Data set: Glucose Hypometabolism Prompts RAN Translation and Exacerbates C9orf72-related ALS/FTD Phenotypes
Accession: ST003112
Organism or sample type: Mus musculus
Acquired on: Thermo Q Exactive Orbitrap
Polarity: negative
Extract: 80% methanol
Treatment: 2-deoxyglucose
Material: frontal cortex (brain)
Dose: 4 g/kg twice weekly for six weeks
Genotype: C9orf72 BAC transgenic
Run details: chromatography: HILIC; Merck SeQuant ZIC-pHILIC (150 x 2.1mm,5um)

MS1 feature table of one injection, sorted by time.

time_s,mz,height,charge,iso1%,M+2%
616,292.058,3.5e5,-,-,-
616,109.041,2.8e5,-,-,-
616,123.998,1.9e5,-,-,-
616,124.019,1.7e5,-,-,-
616,315.050,1.3e5,-,-,-
616,771.061,9.5e4,-,-,-
616,300.019,8.0e4,-,-,-
616,144.823,7.4e4,-,-,-
616,102.083,7.4e4,-,-,-
616,181.038,5.9e4,-,-,-
616,346.990,2.8e4,-,-,-
617,374.036,3.1e5,-,-,-
617,124.016,2.7e5,-,-,-
617,156.001,2.1e5,-,-,-
617,936.601,7.8e4,-,-,-
617,281.996,6.7e4,-,-,-
617,334.045,6.5e4,-,-,-
617,131.071,5.7e4,-,-,-
619,874.094,3.4e5,1,36,30
619,106.981,1.1e5,-,-,-
619,101.072,1.0e5,-,-,-
619,811.587,9.8e4,1,37,-
619,128.007,9.0e4,-,-,-
619,523.028,3.6e4,-,-,-
620,190.014,3.5e5,-,-,-
620,84.045,3.2e5,-,-,-
620,163.025,2.4e5,-,-,-
620,205.071,2.1e5,-,-,-
620,521.032,1.5e5,-,-,-
620,128.055,1.5e5,-,-,-
620,999.108,1.4e5,-,-,-
620,164.000,8.7e4,-,-,-
620,125.998,8.5e4,-,-,-
620,335.095,7.7e4,-,-,-
620,125.966,4.4e4,-,-,-
620,256.236,3.3e4,-,-,-
620,293.062,2.7e4,-,-,-
620,376.032,2.7e4,-,-,-
620,128.071,2.6e4,-,-,-
621,250.020,2.0e5,-,-,-
621,145.302,4.9e4,-,-,-
621,937.601,4.7e4,-,-,-
622,123.996,1.5e5,-,-,-
622,507.089,7.9e4,-,-,-
622,102.028,7.4e4,-,-,-
622,293.997,6.6e4,-,-,-
622,874.595,2.8e4,-,-,-
622,248.915,2.8e4,-,-,-
623,187.061,8.2e4,-,-,-
623,127.897,6.2e4,-,-,-
623,269.014,4.6e4,-,-,-
624,114.936,2.3e5,-,-,-
624,125.900,1.4e5,-,-,-
624,116.934,1.1e5,-,-,-
624,290.088,1.0e5,-,-,-
624,113.048,4.6e4,-,-,-
624,83.025,3.6e4,-,-,-
626,415.102,2.8e5,1,16,-
626,115.003,2.4e5,-,-,-
626,382.074,1.7e5,-,-,-
626,266.070,9.6e4,-,-,-
626,124.198,8.8e4,-,-,-
626,245.114,6.6e4,-,-,-
626,170.046,5.8e4,-,-,-
626,166.044,5.1e4,-,-,-
626,558.127,3.7e4,-,-,-
626,138.056,3.6e4,-,-,-
626,288.120,3.4e4,-,-,-
626,134.025,3.3e4,-,-,-
626,167.043,3.2e4,-,-,-
626,169.050,2.9e4,-,-,-
626,317.059,2.8e4,-,-,-
627,403.555,2.3e5,2,34,-
627,254.033,8.2e4,-,-,-
627,393.114,5.2e4,-,-,-
627,221.984,4.8e4,-,-,-
628,314.018,1.9e5,-,-,-
628,123.020,1.4e5,-,-,-
628,664.113,7.7e4,-,-,-
628,158.910,6.2e4,-,-,-
628,141.030,5.9e4,-,-,-
628,545.172,3.9e4,-,-,-
628,346.055,3.6e4,-,-,-
628,128.046,2.8e4,-,-,-
628,109.029,2.7e4,-,-,-
628,152.071,2.6e4,-,-,-
629,364.092,8.6e4,-,-,-
629,166.029,4.8e4,-,-,-
629,120.012,4.5e4,-,-,-
629,168.043,4.1e4,-,-,-
629,305.081,3.9e4,-,-,-
629,808.118,3.1e4,-,-,-
629,115.015,3.0e4,-,-,-
629,295.103,2.9e4,-,-,-
629,336.105,2.8e4,-,-,-
629,166.975,2.7e4,-,-,-
630,126.905,6.0e4,-,-,-
630,212.834,4.2e4,-,-,-
630,490.049,4.2e4,-,-,-
630,160.061,3.8e4,-,-,-
630,215.056,3.7e4,-,-,-
630,202.072,3.6e4,-,-,-
630,263.041,3.6e4,-,-,-
630,140.986,3.1e4,-,-,-
630,185.045,2.8e4,-,-,-
630,119.976,2.7e4,-,-,-
630,180.030,2.5e4,-,-,-
630,172.061,2.5e4,-,-,-
632,375.949,2.4e5,1,18,16
632,299.969,2.1e5,-,-,-
632,372.970,1.2e5,-,-,-
632,173.082,1.1e5,-,-,-
632,500.125,7.2e4,-,-,-
632,199.001,5.9e4,-,-,-
632,214.832,4.8e4,-,-,-
632,207.030,4.8e4,-,-,-
632,122.976,4.5e4,-,-,-
632,697.094,4.3e4,-,-,-
632,170.082,2.8e4,-,-,-
632,117.075,2.6e4,-,-,-
632,128.040,2.6e4,-,-,-
633,263.070,1.1e5,-,-,-
633,346.092,7.4e4,-,-,-
633,264.109,6.8e4,-,-,-
633,237.018,6.0e4,-,-,-
633,418.000,5.5e4,-,-,-
633,116.046,4.8e4,-,-,-
633,116.928,3.6e4,-,-,-
633,125.043,3.2e4,-,-,-
633,169.062,2.6e4,-,-,-
633,485.151,2.6e4,-,-,-
633,139.999,2.6e4,-,-,-
633,115.051,2.4e4,-,-,-
634,298.971,1.9e5,1,21,-
634,253.031,7.7e4,-,-,-
634,149.944,4.8e4,-,-,-
634,610.165,3.7e4,-,-,-
634,628.176,3.6e4,-,-,-
634,130.039,3.3e4,-,-,-
634,431.091,3.3e4,-,-,-
634,327.056,3.0e4,-,-,-
634,266.052,2.9e4,-,-,-
634,126.056,2.7e4,-,-,-
634,178.051,2.6e4,-,-,-
634,173.056,2.4e4,-,-,-
635,113.036,2.6e5,-,-,-
635,235.953,2.3e5,-,-,-
635,321.082,2.2e5,-,-,-
635,319.026,1.9e5,-,-,-
635,232.979,1.7e5,-,-,-
635,323.073,1.6e5,-,-,-
635,305.062,1.2e5,-,-,-
635,341.108,1.1e5,-,-,-
635,787.116,1.0e5,1,33,-
635,174.992,9.7e4,-,-,-
635,80.965,6.3e4,-,-,-
635,95.025,5.2e4,-,-,-
635,139.007,5.2e4,-,-,-
635,174.954,4.7e4,-,-,-
635,248.041,4.3e4,-,-,-
635,323.098,4.1e4,-,-,-
635,167.035,3.7e4,-,-,-
635,371.974,3.3e4,-,-,-
635,453.927,3.2e4,-,-,-
635,281.015,3.1e4,-,-,-
635,229.071,2.9e4,-,-,-
635,277.086,2.6e4,-,-,-
635,419.956,2.4e4,-,-,-
637,110.976,2.6e5,-,-,-
637,170.997,2.6e5,1,9,-
637,383.046,2.5e5,1,15,-
637,99.006,2.3e5,-,-,-
637,540.053,2.1e5,1,27,-
637,194.906,1.7e5,-,-,-
637,381.031,1.6e5,-,-,-
637,305.011,1.4e5,-,-,-
637,303.002,6.9e4,-,-,-
637,284.941,5.9e4,-,-,-
637,365.036,5.8e4,-,-,-
637,154.947,4.6e4,-,-,-
637,272.883,4.2e4,-,-,-
637,378.097,4.1e4,-,-,-
637,464.107,3.9e4,-,-,-
637,347.025,3.9e4,-,-,-
637,73.570,3.7e4,-,-,-
637,161.056,3.4e4,-,-,-
637,307.102,3.3e4,-,-,-
637,247.990,3.2e4,-,-,-
637,207.014,3.0e4,-,-,-
637,155.035,3.0e4,-,-,-
637,191.028,2.7e4,-,-,-
637,468.958,2.5e4,-,-,-
638,283.030,3.6e5,-,-,-
638,379.069,1.3e5,-,-,-
638,256.049,1.3e5,-,-,-
638,401.057,1.3e5,-,-,-
638,140.071,9.0e4,-,-,-
638,171.139,9.0e4,-,-,-
638,282.033,8.2e4,-,-,-
638,173.957,6.8e4,-,-,-
638,438.984,5.8e4,-,-,-
638,370.099,5.6e4,-,-,-
638,442.962,4.5e4,-,-,-
638,144.006,4.3e4,-,-,-
638,563.182,4.1e4,-,-,-
638,339.093,4.0e4,-,-,-
638,503.162,3.8e4,-,-,-
638,417.126,3.7e4,-,-,-
638,191.010,3.0e4,-,-,-
638,226.096,3.0e4,-,-,-
639,359.119,3.0e5,-,-,-
639,367.105,2.0e5,-,-,-
639,161.045,1.9e5,-,-,-
639,406.075,1.7e5,-,-,-
639,360.010,1.6e5,-,-,-
639,242.052,1.3e5,-,-,-
639,184.061,9.9e4,-,-,-
639,366.108,5.7e4,-,-,-
639,313.931,3.9e4,-,-,-
639,378.072,3.4e4,-,-,-
639,158.126,3.0e4,-,-,-
639,399.064,3.0e4,-,-,-
639,218.006,2.9e4,-,-,-
640,394.111,1.1e5,-,-,-
640,364.984,8.5e4,-,-,-
640,296.051,8.2e4,-,-,-
640,132.982,4.9e4,-,-,-
640,465.991,4.6e4,-,-,-
640,166.054,4.5e4,-,-,-
640,383.100,4.0e4,-,-,-
640,387.078,3.7e4,-,-,-
640,215.046,2.9e4,-,-,-
640,273.109,2.7e4,-,-,-
641,440.155,1.2e5,-,-,-
641,190.051,4.8e4,-,-,-
643,429.104,1.3e5,-,-,-
643,309.083,5.6e4,-,-,-
643,131.091,4.8e4,-,-,-
643,382.995,4.7e4,-,-,-
643,119.039,4.0e4,-,-,-
643,213.026,3.1e4,-,-,-
643,284.267,3.0e4,-,-,-
644,388.013,3.1e5,-,-,-
644,231.098,1.3e5,-,-,-
644,339.063,1.3e5,-,-,-
644,361.045,9.4e4,-,-,-
644,556.164,7.7e4,-,-,-
644,451.086,6.7e4,-,-,-
644,201.077,4.4e4,-,-,-
644,150.019,2.9e4,-,-,-
644,166.022,2.8e4,-,-,-
645,272.007,1.9e5,-,-,-
645,286.104,1.3e5,-,-,-
645,698.078,1.2e5,-,-,-
645,274.004,5.5e4,-,-,-
645,700.075,5.1e4,-,-,-
645,163.040,4.8e4,-,-,-
645,576.030,4.0e4,-,-,-
645,261.076,3.9e4,-,-,-
645,395.012,3.0e4,-,-,-
645,364.889,3.0e4,-,-,-
646,296.062,2.2e5,-,-,-
646,454.170,1.5e5,-,-,-
646,181.966,1.2e5,-,-,-
646,278.051,1.1e5,-,-,-
646,292.084,1.1e5,-,-,-
646,321.130,9.1e4,-,-,-
646,275.054,9.0e4,-,-,-
646,346.991,6.4e4,-,-,-
646,375.069,5.9e4,-,-,-
646,96.966,5.4e4,-,-,-
646,312.884,4.9e4,-,-,-
646,268.901,4.5e4,-,-,-
646,183.963,4.3e4,-,-,-
646,246.120,4.2e4,-,-,-
646,179.045,3.6e4,-,-,-
646,150.002,3.0e4,-,-,-
647,226.987,3.3e5,-,-,-
647,140.012,2.2e5,-,-,-
647,330.918,1.6e5,-,-,-
647,181.038,8.1e4,-,-,-
647,142.009,7.3e4,-,-,-
647,365.002,7.2e4,-,-,-
647,182.013,7.1e4,-,-,-
647,176.056,6.9e4,-,-,-
647,278.999,6.4e4,-,-,-
647,269.014,6.3e4,-,-,-
647,189.077,5.4e4,-,-,-
647,332.059,5.3e4,-,-,-
647,247.004,4.2e4,-,-,-
647,172.025,3.8e4,-,-,-
647,336.898,3.5e4,-,-,-
647,112.015,3.5e4,-,-,-
647,237.902,3.0e4,-,-,-
649,92.928,3.3e5,-,-,-
649,288.909,2.7e5,-,-,-
649,364.129,2.2e5,-,-,-
649,212.928,2.0e5,-,-,-
649,169.834,1.6e5,-,-,-
649,72.009,1.5e5,-,-,-
649,161.994,1.4e5,-,-,-
649,245.007,1.1e5,-,-,-
649,104.039,1.0e5,-,-,-
649,287.911,1.0e5,-,-,-
649,250.093,9.9e4,-,-,-
649,285.986,9.8e4,-,-,-
649,277.088,9.6e4,-,-,-
649,217.063,9.4e4,-,-,-
649,152.996,7.8e4,-,-,-
649,72.993,7.5e4,-,-,-
649,118.023,6.6e4,-,-,-
649,104.063,6.5e4,-,-,-
649,314.881,6.2e4,-,-,-
649,446.151,5.8e4,-,-,-
649,303.997,5.6e4,-,-,-
649,223.997,5.6e4,-,-,-
649,150.886,5.1e4,-,-,-
649,105.032,4.6e4,-,-,-
649,329.015,4.6e4,-,-,-
649,110.899,4.3e4,-,-,-
649,252.941,4.2e4,-,-,-
649,217.071,3.7e4,-,-,-
649,89.046,3.5e4,-,-,-
649,431.141,3.1e4,-,-,-
650,192.033,3.3e5,-,-,-
650,134.895,2.7e5,-,-,-
650,94.990,2.6e5,-,-,-
650,275.092,2.5e5,-,-,-
650,210.065,2.3e5,-,-,-
650,131.082,2.3e5,-,-,-
650,244.023,1.9e5,-,-,-
650,71.014,1.9e5,-,-,-
650,246.057,1.7e5,-,-,-
650,148.033,1.6e5,-,-,-
650,167.836,1.5e5,-,-,-
650,174.828,1.2e5,-,-,-
650,297.073,1.2e5,-,-,-
650,83.014,1.2e5,-,-,-
650,232.924,1.1e5,-,-,-
650,136.891,9.7e4,-,-,-
650,332.916,8.8e4,-,-,-
650,212.062,8.0e4,-,-,-
650,130.014,7.6e4,-,-,-
650,539.138,7.1e4,-,-,-
650,312.908,7.1e4,-,-,-
650,246.020,6.9e4,-,-,-
650,233.041,6.9e4,-,-,-
650,104.038,6.5e4,-,-,-
650,479.237,6.3e4,-,-,-
650,131.957,6.2e4,-,-,-
650,108.902,6.0e4,-,-,-
650,176.826,5.9e4,-,-,-
650,208.002,4.9e4,-,-,-
650,299.070,4.5e4,-,-,-
650,155.071,4.3e4,-,-,-
650,214.996,4.2e4,-,-,-
650,242.007,4.2e4,-,-,-
650,289.908,4.1e4,-,-,-
650,86.025,4.1e4,-,-,-
650,198.954,4.0e4,-,-,-
650,159.030,3.9e4,-,-,-
650,279.997,3.8e4,-,-,-
650,152.883,3.3e4,-,-,-
650,213.017,3.1e4,-,-,-
650,314.905,3.1e4,-,-,-
650,127.076,2.7e4,-,-,-
651,94.925,2.0e5,-,-,-
651,136.863,2.0e5,-,-,-
651,259.093,1.3e5,-,-,-
651,96.987,1.2e5,-,-,-
651,228.981,9.9e4,-,-,-
651,171.831,7.7e4,-,-,-
651,240.112,7.2e4,-,-,-
651,269.019,7.0e4,-,-,-
651,533.135,5.9e4,-,-,-
651,229.083,5.5e4,-,-,-
651,228.901,5.3e4,-,-,-
651,154.087,5.3e4,-,-,-
651,329.922,4.7e4,-,-,-
651,123.045,4.5e4,-,-,-
651,138.860,4.5e4,-,-,-
651,125.001,4.4e4,-,-,-
651,258.921,3.8e4,-,-,-
651,413.080,3.8e4,-,-,-
651,331.919,3.7e4,-,-,-
651,163.991,3.5e4,-,-,-
651,276.931,3.4e4,-,-,-
652,116.035,3.0e5,-,-,-
652,116.972,1.7e5,-,-,-
652,105.019,1.6e5,-,-,-
652,307.114,1.5e5,-,-,-
652,378.103,1.0e5,-,-,-
652,171.066,9.6e4,-,-,-
652,389.985,6.3e4,-,-,-
652,168.914,5.2e4,-,-,-
652,323.091,5.1e4,-,-,-
652,248.054,4.8e4,-,-,-
652,132.946,4.1e4,-,-,-
652,300.039,3.9e4,-,-,-
652,194.955,3.5e4,-,-,-
